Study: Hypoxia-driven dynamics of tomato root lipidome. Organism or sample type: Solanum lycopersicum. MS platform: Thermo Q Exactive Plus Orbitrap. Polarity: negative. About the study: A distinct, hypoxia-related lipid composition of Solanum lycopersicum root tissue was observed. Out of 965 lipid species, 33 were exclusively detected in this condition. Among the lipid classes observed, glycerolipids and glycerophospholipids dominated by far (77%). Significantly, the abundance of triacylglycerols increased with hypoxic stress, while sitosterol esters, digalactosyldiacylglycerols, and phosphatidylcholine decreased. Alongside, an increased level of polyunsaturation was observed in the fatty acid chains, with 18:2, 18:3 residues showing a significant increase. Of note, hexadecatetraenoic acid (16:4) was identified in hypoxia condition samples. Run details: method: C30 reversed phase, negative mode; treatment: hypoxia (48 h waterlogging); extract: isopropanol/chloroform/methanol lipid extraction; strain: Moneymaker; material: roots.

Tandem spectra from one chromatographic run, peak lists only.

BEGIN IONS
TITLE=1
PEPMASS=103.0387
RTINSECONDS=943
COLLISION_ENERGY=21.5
57.0331 100
59.0486 27
100.9246 16
103.0386 41
END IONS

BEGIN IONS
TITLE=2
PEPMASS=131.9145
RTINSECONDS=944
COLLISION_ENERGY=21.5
70.9096 7
70.9138 2
99.9244 7
100.9323 6
115.9194 100
END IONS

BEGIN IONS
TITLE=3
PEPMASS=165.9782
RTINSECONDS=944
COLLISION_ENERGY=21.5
70.9937 22
165.9781 100
END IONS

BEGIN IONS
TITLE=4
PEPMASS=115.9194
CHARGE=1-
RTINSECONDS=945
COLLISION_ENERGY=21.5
99.9244 12
115.9194 100
END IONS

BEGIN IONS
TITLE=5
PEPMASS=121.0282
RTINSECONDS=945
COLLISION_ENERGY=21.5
94.0284 4
114.9190 2
121.0282 100
END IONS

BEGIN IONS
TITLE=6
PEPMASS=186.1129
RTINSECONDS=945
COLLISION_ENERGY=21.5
125.0960 78
141.9042 3
142.0943 3
142.1228 2
142.8970 9
158.8920 14
169.0859 2
186.1128 100
END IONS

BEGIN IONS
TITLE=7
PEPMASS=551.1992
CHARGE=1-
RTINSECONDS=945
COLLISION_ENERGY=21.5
68.9943 12
112.9842 100
389.0620 2
END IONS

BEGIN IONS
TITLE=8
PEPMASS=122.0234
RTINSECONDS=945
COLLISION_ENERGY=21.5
94.0284 35
110.9188 5
122.0235 100
END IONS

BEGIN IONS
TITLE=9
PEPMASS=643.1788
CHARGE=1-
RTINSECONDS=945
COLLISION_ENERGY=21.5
100.9322 21
115.9194 53
139.8541 4
158.9744 100
210.2535 4
383.4505 4
384.2203 4
439.5084 4
476.0986 5
582.4271 4
END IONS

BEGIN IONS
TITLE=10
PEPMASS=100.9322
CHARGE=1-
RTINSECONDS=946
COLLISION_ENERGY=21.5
57.0331 1
100.9322 100
END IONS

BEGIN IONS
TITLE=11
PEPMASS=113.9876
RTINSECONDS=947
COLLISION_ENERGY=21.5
68.9943 100
69.9976 82
97.9300 15
113.9877 18
END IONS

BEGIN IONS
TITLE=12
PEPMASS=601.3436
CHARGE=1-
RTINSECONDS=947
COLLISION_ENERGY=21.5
160.1807 4
272.0186 4
298.8906 5
311.3042 4
324.7525 4
347.9516 4
398.3249 4
432.5208 4
529.9614 5
553.7090 4
565.3671 100
END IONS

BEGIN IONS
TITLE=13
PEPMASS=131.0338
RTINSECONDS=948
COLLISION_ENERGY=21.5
69.9945 15
69.9989 19
85.0643 9
87.0438 38
98.9379 6
99.9245 24
113.9249 100
131.0338 17
END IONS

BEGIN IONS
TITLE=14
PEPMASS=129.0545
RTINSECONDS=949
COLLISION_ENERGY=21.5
76.0630 25
82.9350 19
85.0280 100
99.9245 95
101.0228 52
115.9190 21
129.0545 30
END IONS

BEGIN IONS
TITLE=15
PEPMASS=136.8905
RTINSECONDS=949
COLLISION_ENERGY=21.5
53.0193 4
56.9511 4
67.8840 4
93.0332 37
93.0441 5
136.8906 100
END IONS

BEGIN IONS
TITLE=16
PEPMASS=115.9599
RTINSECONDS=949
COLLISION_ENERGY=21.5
97.9299 4
99.9244 100
END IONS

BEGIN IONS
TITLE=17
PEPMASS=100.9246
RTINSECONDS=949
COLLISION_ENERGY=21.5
99.9244 35
100.8985 1
100.9247 29
100.9322 100
101.0229 1
END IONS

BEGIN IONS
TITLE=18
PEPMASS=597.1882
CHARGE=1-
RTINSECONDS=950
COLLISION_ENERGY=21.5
57.9662 3
70.9093 3
71.0623 13
100.9322 14
112.9843 11
115.9194 50
146.1844 3
158.9745 100
168.0370 3
276.0192 3
END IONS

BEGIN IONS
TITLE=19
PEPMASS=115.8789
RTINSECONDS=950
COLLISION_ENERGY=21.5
99.9244 100
115.8818 5
END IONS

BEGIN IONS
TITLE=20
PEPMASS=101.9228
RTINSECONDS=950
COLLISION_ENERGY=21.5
67.0703 3
74.0234 4
99.9243 100
101.9227 79
END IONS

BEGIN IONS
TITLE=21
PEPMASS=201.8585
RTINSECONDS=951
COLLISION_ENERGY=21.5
59.0124 3
99.9245 4
100.9244 5
107.0336 4
139.1115 6
157.0865 4
159.8929 11
183.1017 6
198.1098 4
201.8591 100
END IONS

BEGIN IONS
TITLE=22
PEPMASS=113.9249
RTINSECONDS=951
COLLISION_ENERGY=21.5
57.0330 1
59.0486 2
62.0379 1
68.9943 67
69.9976 59
70.0282 2
97.9300 10
113.9249 100
END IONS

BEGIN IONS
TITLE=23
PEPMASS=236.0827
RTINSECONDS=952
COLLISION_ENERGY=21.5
70.0180 8
70.9051 42
70.9089 17
87.9237 9
91.9300 24
103.9189 25
128.8988 9
134.8339 7
174.0092 21
176.0244 77
178.0400 100
190.9270 10
207.0737 10
236.0828 17
END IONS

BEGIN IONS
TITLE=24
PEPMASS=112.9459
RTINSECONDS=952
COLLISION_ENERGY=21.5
68.9943 100
69.6808 2
END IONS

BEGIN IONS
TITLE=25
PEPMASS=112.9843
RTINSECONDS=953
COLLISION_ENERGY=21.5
68.9943 100
112.9843 10
END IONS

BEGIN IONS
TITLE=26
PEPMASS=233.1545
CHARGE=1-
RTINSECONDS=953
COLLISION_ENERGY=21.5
159.0645 1
182.7881 1
188.9415 2
201.9405 1
233.1541 100
END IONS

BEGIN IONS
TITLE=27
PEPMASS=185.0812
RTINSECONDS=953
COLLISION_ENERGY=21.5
123.0803 14
125.0959 24
127.8882 7
138.8889 6
140.8987 56
141.0910 100
156.8938 75
185.0813 70
END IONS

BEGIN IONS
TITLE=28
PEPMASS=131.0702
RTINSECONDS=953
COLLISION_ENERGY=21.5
57.0156 6
59.0123 7
85.0645 25
87.0437 59
97.9133 6
99.9243 32
113.9250 100
131.0704 38
END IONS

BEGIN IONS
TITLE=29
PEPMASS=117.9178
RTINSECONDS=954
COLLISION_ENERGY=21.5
70.9027 7
99.9244 100
100.9244 17
101.9230 5
117.9179 37
END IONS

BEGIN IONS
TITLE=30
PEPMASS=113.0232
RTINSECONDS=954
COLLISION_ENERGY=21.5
68.9942 100
END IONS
